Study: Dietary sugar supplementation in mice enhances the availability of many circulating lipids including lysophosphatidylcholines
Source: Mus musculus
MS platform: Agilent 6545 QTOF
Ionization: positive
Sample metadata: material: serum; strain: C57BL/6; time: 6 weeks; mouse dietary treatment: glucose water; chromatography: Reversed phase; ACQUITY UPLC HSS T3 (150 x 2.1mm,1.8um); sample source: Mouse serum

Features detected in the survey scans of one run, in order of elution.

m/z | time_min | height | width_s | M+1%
391.3 | 24.77 | 3.5e2 | 2 | -
932.9 | 24.77 | 2.7e2 | 2 | -
229.2 | 24.78 | 1.7e3 | 6 | -
287.3 | 24.78 | 1.5e3 | 7 | 28
261.3 | 24.78 | 9.3e2 | 5 | -
737.7 | 24.78 | 7.4e2 | 5 | 66
313.3 | 24.78 | 6.4e2 | 7 | -
159.1 | 24.78 | 6.0e2 | 8 | -
992.9 | 24.78 | 5.2e2 | 6 | -
150.1 | 24.78 | 4.8e2 | 5 | -
271.2 | 24.78 | 4.3e2 | 8 | -
217.2 | 24.79 | 1.7e3 | 7 | -
191.2 | 24.79 | 4.5e2 | 8 | -
820.5 | 24.79 | 3.0e2 | 4 | -
678.5 | 24.79 | 2.8e2 | 3 | -
189.2 | 24.80 | 1.7e3 | 7 | -
207.2 | 24.80 | 8.0e2 | 7 | -
966.9 | 24.80 | 4.8e2 | 5 | 77
864.5 | 24.80 | 3.2e2 | 26 | -
438.4 | 24.80 | 3.1e2 | 5 | -
994.9 | 24.80 | 6.1e2 | 5 | -
993.9 | 24.80 | 5.9e2 | 5 | -
1293.2 | 24.80 | 3.7e2 | 3 | 115
239.2 | 24.81 | 4.1e2 | 3 | -
283.3 | 24.82 | 1.3e3 | 7 | -
993.9 | 24.82 | 5.5e2 | 5 | -
473.4 | 24.82 | 3.0e2 | 9 | -
878.9 | 24.83 | 5.4e2 | 5 | 63
904.9 | 24.83 | 3.7e2 | 5 | -
239.2 | 24.84 | 4.6e2 | 4 | -
722.5 | 24.85 | 3.2e2 | 7 | -
974.9 | 24.85 | 2.9e2 | 4 | -
1272.2 | 24.85 | 9.8e2 | 4 | 91
948.9 | 24.85 | 3.4e2 | 6 | -
647.6 | 24.86 | 3.4e2 | 3 | -
968.9 | 24.87 | 3.1e2 | 4 | -
744.5 | 24.87 | 2.8e2 | 10 | -
656.4 | 24.88 | 2.9e2 | 2 | -
283.3 | 24.89 | 1.5e3 | 22 | -
690.6 | 24.89 | 1.3e3 | 10 | -
860.8 | 24.89 | 5.1e2 | 5 | 67
834.8 | 24.89 | 3.8e2 | 5 | -
970.9 | 24.89 | 3.6e2 | 5 | -
1029.0 | 24.91 | 5.1e2 | 5 | -
980.6 | 24.91 | 3.2e2 | 7 | -
908.6 | 24.91 | 2.9e2 | 18 | -
1015.0 | 24.92 | 1.1e3 | 6 | 69
923.8 | 24.93 | 6.9e2 | 6 | 82
227.2 | 24.93 | 5.5e2 | 42 | -
792.6 | 24.93 | 4.5e2 | 19 | -
1003.0 | 24.94 | 1.4e3 | 6 | 63
619.6 | 24.94 | 8.8e2 | 5 | 37
593.6 | 24.94 | 8.0e2 | 4 | 44
875.8 | 24.94 | 4.6e2 | 3 | -
897.8 | 24.94 | 7.2e2 | 4 | 72
239.2 | 24.94 | 4.3e2 | 4 | -
936.9 | 24.95 | 8.3e2 | 4 | 58
866.9 | 24.95 | 7.0e2 | 5 | 75
257.3 | 24.95 | 3.6e2 | 8 | -
284.3 | 24.96 | 6.3e2 | 47 | -
979.0 | 24.96 | 4.6e2 | 4 | -
671.7 | 24.97 | 3.2e2 | 3 | -
478.4 | 24.99 | 5.5e2 | 11 | -
473.4 | 24.99 | 3.0e2 | 7 | -
906.9 | 25.03 | 3.6e2 | 5 | -
397.4 | 25.04 | 7.8e2 | 6 | -
529.4 | 25.04 | 6.1e2 | 28 | -
862.9 | 25.06 | 7.7e2 | 6 | 63
952.6 | 25.06 | 3.1e2 | 8 | -
948.9 | 25.06 | 2.8e2 | 4 | -
697.7 | 25.07 | 3.9e2 | 5 | -
849.5 | 25.08 | 2.9e2 | 6 | -
696.7 | 25.09 | 5.0e2 | 7 | -
1043.0 | 25.09 | 4.2e2 | 4 | -
700.4 | 25.09 | 3.1e2 | 4 | -
888.9 | 25.10 | 3.9e2 | 3 | -
257.2 | 25.11 | 5.5e2 | 4 | -
239.2 | 25.12 | 7.0e2 | 21 | -
1031.0 | 25.12 | 6.0e2 | 5 | 98
972.9 | 25.12 | 5.7e2 | 5 | 83
478.4 | 25.12 | 4.1e2 | 83 | -
951.9 | 25.13 | 3.3e2 | 3 | -
1195.1 | 25.14 | 4.4e2 | 4 | 91
670.7 | 25.15 | 1.2e3 | 5 | 61
1005.0 | 25.15 | 6.8e2 | 5 | 81
925.9 | 25.15 | 3.0e2 | 3 | -
213.2 | 25.16 | 5.2e2 | 68 | -
438.4 | 25.16 | 3.6e2 | 10 | -
666.6 | 25.16 | 3.4e2 | 4 | -
678.5 | 25.17 | 3.4e2 | 16 | -
952.6 | 25.17 | 2.8e2 | 2 | -
672.4 | 25.18 | 4.3e2 | 31 | -
722.5 | 25.20 | 2.9e2 | 10 | -
980.6 | 25.22 | 3.3e2 | 15 | -
908.6 | 25.22 | 3.1e2 | 4 | -
836.6 | 25.23 | 3.3e2 | 16 | -
482.4 | 25.24 | 3.4e2 | 5 | -
515.4 | 25.25 | 1.4e3 | 28 | -
488.4 | 25.25 | 3.0e2 | 10 | -
744.5 | 25.28 | 4.4e2 | 4 | -
